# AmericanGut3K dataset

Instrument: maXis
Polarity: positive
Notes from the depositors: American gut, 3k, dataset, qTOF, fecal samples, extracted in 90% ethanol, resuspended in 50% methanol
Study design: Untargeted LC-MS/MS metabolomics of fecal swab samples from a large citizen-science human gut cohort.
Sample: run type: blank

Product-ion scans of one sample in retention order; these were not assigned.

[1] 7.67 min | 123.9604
123.964:100 113.963:6

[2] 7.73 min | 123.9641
123.965:100 105.956:5 102.948:4 121.964:3 99.946:3

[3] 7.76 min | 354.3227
331.305:100 313.298:66 354.318:35 314.296:14 131.087:13 349.320:11 99.062:11 97.107:10 285.807:10 95.016:10 113.064:10 332.297:10 182.045:9 111.119:8

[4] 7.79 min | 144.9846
121.966:100 144.982:33 131.961:29

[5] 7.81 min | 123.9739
100.947:100 106.992:85 83.057:79 80.052:64 104.960:58

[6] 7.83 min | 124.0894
124.087:100 105.953:6 113.963:5

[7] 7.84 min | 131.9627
121.966:100 131.962:26 86.096:23 112.007:6 122.967:6 88.002:6 85.949:5 123.967:5 82.021:4

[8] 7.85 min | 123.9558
84.044:100

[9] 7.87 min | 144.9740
121.966:100 131.961:33 123.966:3

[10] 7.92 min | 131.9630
121.967:100 131.962:63 86.097:14 88.071:6

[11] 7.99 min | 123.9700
83.060:100 112.005:56 120.939:51 110.946:30

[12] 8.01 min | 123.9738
120.942:100

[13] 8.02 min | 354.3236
331.304:100 354.321:56 313.292:38 332.310:29 338.345:15 295.285:15 75.023:15 296.287:13 131.092:13 315.295:12 115.061:10 133.089:9 310.317:9 109.038:8

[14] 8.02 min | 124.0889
124.087:100 121.967:7 119.944:4

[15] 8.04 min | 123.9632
123.964:100 105.953:5 113.966:5 121.965:4

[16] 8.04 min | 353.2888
331.305:100 332.304:29 77.009:18 113.078:16 129.073:13 121.064:12 211.065:12 176.116:11 221.148:10 113.963:10 123.117:9 97.098:8 141.112:8 313.287:8

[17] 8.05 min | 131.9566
121.966:100 86.096:10 122.973:7

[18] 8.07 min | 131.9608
121.965:100 131.961:55 86.097:10 120.018:6 87.084:5 130.158:5

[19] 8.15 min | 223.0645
200.971:100 137.966:83 207.032:82 209.013:50 182.965:40 201.973:28 94.945:27 157.954:25 178.961:24 141.935:22 155.973:22 208.034:22 153.977:21 157.980:21

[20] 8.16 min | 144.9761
121.966:100 131.962:48 123.965:3

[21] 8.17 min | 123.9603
123.964:100 100.946:5 103.965:4 121.966:4

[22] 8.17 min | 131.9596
121.965:100 131.962:48 86.095:18 122.870:6 90.056:5

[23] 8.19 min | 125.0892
124.086:100 123.965:54 125.093:14 125.073:7 124.025:4

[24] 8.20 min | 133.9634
123.965:100 89.061:7 121.962:4 104.050:4

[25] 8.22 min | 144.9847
121.966:100 144.982:43 131.962:37

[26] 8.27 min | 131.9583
121.967:100 131.961:38 123.965:11 122.972:3

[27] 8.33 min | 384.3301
384.332:100 338.337:24 339.344:7 201.109:7 109.102:7 111.077:6 239.162:6 245.219:5 341.349:5 92.055:5 203.003:4 304.311:4 87.046:4 254.286:4

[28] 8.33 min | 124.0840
124.087:100 100.945:5 112.004:4 119.976:3 105.951:3

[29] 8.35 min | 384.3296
384.330:100 338.345:24 253.112:6 124.120:5 382.334:5 327.341:5 339.345:4 177.165:4 357.185:3 163.144:3 289.116:3 282.271:3 294.285:3 340.346:3

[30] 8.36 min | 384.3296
384.331:100 338.344:9 205.077:5 321.315:4 340.857:4 382.448:4 191.186:3 164.151:3 306.078:3 163.149:3 149.125:2 325.200:2 208.056:2 382.385:2
